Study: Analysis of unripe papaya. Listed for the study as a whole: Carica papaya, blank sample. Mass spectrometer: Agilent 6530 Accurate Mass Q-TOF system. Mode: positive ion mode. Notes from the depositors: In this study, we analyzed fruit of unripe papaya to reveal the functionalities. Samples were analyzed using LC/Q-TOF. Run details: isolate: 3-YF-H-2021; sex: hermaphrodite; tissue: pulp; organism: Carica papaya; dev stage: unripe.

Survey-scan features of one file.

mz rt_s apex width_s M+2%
413.126 177 1.3e3 3 -
152.056 177 3.5e3 4 -
147.038 177 2.8e3 3 -
422.209 177 2.6e3 4 -
395.196 177 2.4e3 4 -
291.117 177 1.7e3 4 -
259.133 177 1.5e3 3 -
244.152 177 1.5e3 4 -
123.043 178 3.7e3 3 -
84.044 178 3.0e3 4 -
381.184 178 2.7e3 4 -
287.978 178 2.6e3 4 -
193.036 178 2.3e3 6 -
206.098 178 2.0e3 2 -
362.133 178 1.9e3 5 -
315.100 178 1.7e3 2 -
304.058 178 1.6e3 2 -
214.141 178 1.4e3 1 -
307.182 178 1.4e3 2 -
233.134 178 1.3e3 2 -
128.028 178 1.2e3 18 -
259.089 178 2.2e3 2 -
317.133 178 1.7e3 3 -
407.027 178 1.6e3 2 -
219.132 178 1.6e3 4 -
119.047 178 1.5e3 4 -
377.156 178 1.4e3 5 -
166.059 178 1.7e3 2 -
470.136 178 1.6e3 2 -
420.106 179 2.9e3 4 -
161.067 179 1.8e3 4 -
420.184 179 1.3e3 2 -
264.141 180 2.5e3 4 -
114.054 180 1.2e3 5 -
266.121 181 3.3e3 5 -
143.003 181 1.9e3 6 -
194.117 181 1.2e3 5 -
168.050 182 2.4e3 6 -
249.044 182 2.3e3 8 -
296.154 183 2.6e3 4 -
144.065 183 1.6e3 5 -
210.148 184 2.4e3 5 -
309.126 184 1.6e3 5 -
277.145 184 2.5e3 6 -
202.998 184 1.7e3 6 -
133.062 185 1.5e3 22 -
96.963 185 1.3e3 6 -
112.006 185 2.0e3 23 -
143.001 185 1.8e3 1 -
128.952 185 1.3e3 1 -
149.952 185 2.4e3 25 -
163.060 186 1.5e3 12 -
296.157 186 1.3e3 3 -
198.096 187 2.7e3 10 -
182.980 187 1.5e3 2 -
410.167 187 2.2e3 4 -
128.955 187 1.3e3 2 -
203.001 188 1.6e3 4 -
180.086 188 3.1e3 25 -
130.968 188 1.3e3 4 -
130.966 188 1.5e3 5 -
203.049 188 1.5e3 6 -
217.115 189 1.3e3 7 -
151.094 190 3.2e3 6 -
266.121 191 2.1e3 6 -
113.963 191 1.3e3 26 -
87.100 191 2.5e3 5 -
299.124 191 3.1e3 4 -
168.050 191 2.6e3 7 -
277.143 192 1.3e3 1 -
149.952 193 2.3e3 4 -
198.097 193 1.8e3 5 -
249.044 193 1.7e3 8 -
264.142 193 2.3e3 3 -
130.964 193 1.4e3 1 -
140.959 194 1.3e3 3 -
203.047 194 1.4e3 6 -
129.019 194 1.3e3 5 -
213.982 194 1.4e3 4 -
342.190 194 1.5e3 3 -
182.029 195 1.8e3 4 -
128.950 195 1.2e3 4 -
143.002 195 2.0e3 8 -
203.051 196 1.6e3 5 -
151.950 196 1.3e3 2 -
163.061 196 1.4e3 3 -
161.977 196 1.2e3 10 -
129.020 197 1.3e3 3 -
185.066 197 1.4e3 5 -
264.142 198 1.7e3 7 -
145.049 198 2.4e3 22 -
202.998 198 1.6e3 10 -
168.049 198 2.7e3 10 -
130.966 199 1.7e3 15 -
128.951 200 1.3e3 3 -
149.954 200 2.0e3 2 -
203.052 200 1.9e3 2 -
198.096 201 2.1e3 17 -
264.146 201 1.3e3 2 -
203.001 201 1.5e3 2 -
151.950 201 1.4e3 10 -
249.045 201 1.6e3 10 -
182.977 202 1.5e3 4 -
158.001 202 1.9e3 8 -
203.050 202 2.0e3 1 -
143.000 202 1.8e3 8 -
295.115 203 1.6e3 9 -
132.101 205 2.3e3 4 -
140.954 205 1.4e3 10 -
143.005 206 1.7e3 2 -
151.948 207 1.4e3 6 -
202.996 208 1.9e3 10 -
182.979 209 1.5e3 9 -
158.002 210 2.2e3 27 -
133.061 210 1.4e3 6 -
143.001 211 2.0e3 1 -
182.975 211 1.5e3 2 -
180.084 211 1.9e3 2 -
129.020 211 1.2e3 8 -
249.045 212 1.2e3 4 -
128.952 212 1.3e3 6 -
153.952 213 1.2e3 2 -
223.988 214 1.6e3 13 -
203.050 214 1.8e3 17 -
143.003 216 2.1e3 6 -
295.117 216 1.2e3 2 -
203.001 217 1.4e3 3 -
122.964 217 2.3e3 42 -
152.034 217 1.3e3 26 -
203.047 218 1.6e3 2 -
130.966 218 1.8e3 8 -
143.002 220 1.9e3 3 -
182.978 220 1.6e3 6 -
198.096 220 2.0e3 15 -
85.029 221 1.4e3 16 -
272.184 225 3.4e3 9 -
130.964 225 1.6e3 7 -
142.960 225 1.3e3 6 -
271.135 227 1.4e3 8 -
182.979 227 1.7e3 6 -
252.123 229 2.0e3 9 -
203.000 229 1.3e3 10 -
152.038 229 1.5e3 7 -
143.002 230 2.3e3 19 -
198.096 232 1.8e3 4 -
182.978 232 1.6e3 2 -
203.051 234 2.0e3 18 -
116.070 234 1.5e3 4 -
128.026 235 1.3e3 25 -
152.036 236 1.3e3 4 -
145.048 236 1.5e3 4 -
152.039 237 1.3e3 1 -
223.071 238 1.6e3 7 -
140.956 239 1.2e3 5 -
303.072 240 1.6e3 9 -
182.977 240 1.5e3 2 -
198.097 240 1.4e3 11 -
249.048 241 1.4e3 8 -
223.989 241 1.3e3 28 -
145.050 241 1.3e3 5 -
140.955 243 1.3e3 3 -
182.980 243 1.8e3 6 -
143.001 244 2.4e3 7 -
122.964 244 2.2e3 75 -
158.002 245 2.1e3 19 -
180.085 246 1.8e3 15 -
130.965 247 2.0e3 41 -
149.952 248 3.2e3 72 -
180.136 248 1.6e3 8 -
130.085 248 1.6e3 26 -
157.999 248 1.9e3 3 -
198.094 248 1.3e3 3 -
203.052 250 2.2e3 15 -
182.978 251 1.5e3 2 -
228.158 251 2.1e3 7 -
145.047 251 1.4e3 7 -
151.949 252 1.9e3 29 -
198.096 252 1.3e3 3 -
175.975 252 1.5e3 4 -
270.132 253 2.5e3 13 -
153.948 254 1.3e3 17 -
182.976 255 1.3e3 2 -
97.969 255 3.6e3 253 -
182.980 256 1.9e3 8 -
128.027 256 1.4e3 6 -
203.050 257 1.7e3 4 -
303.069 258 2.2e3 10 -
228.157 258 1.6e3 1 -
140.955 258 1.4e3 10 -
175.974 258 1.3e3 5 -
180.089 258 1.5e3 3 -
168.052 259 2.5e3 2 -
180.084 260 1.8e3 8 -
203.048 261 1.5e3 2 -
152.035 261 1.4e3 19 -
198.096 261 1.6e3 10 -
434.122 262 1.7e3 6 -
223.986 262 1.4e3 4 -
182.976 263 1.4e3 2 -
129.021 263 1.2e3 6 -
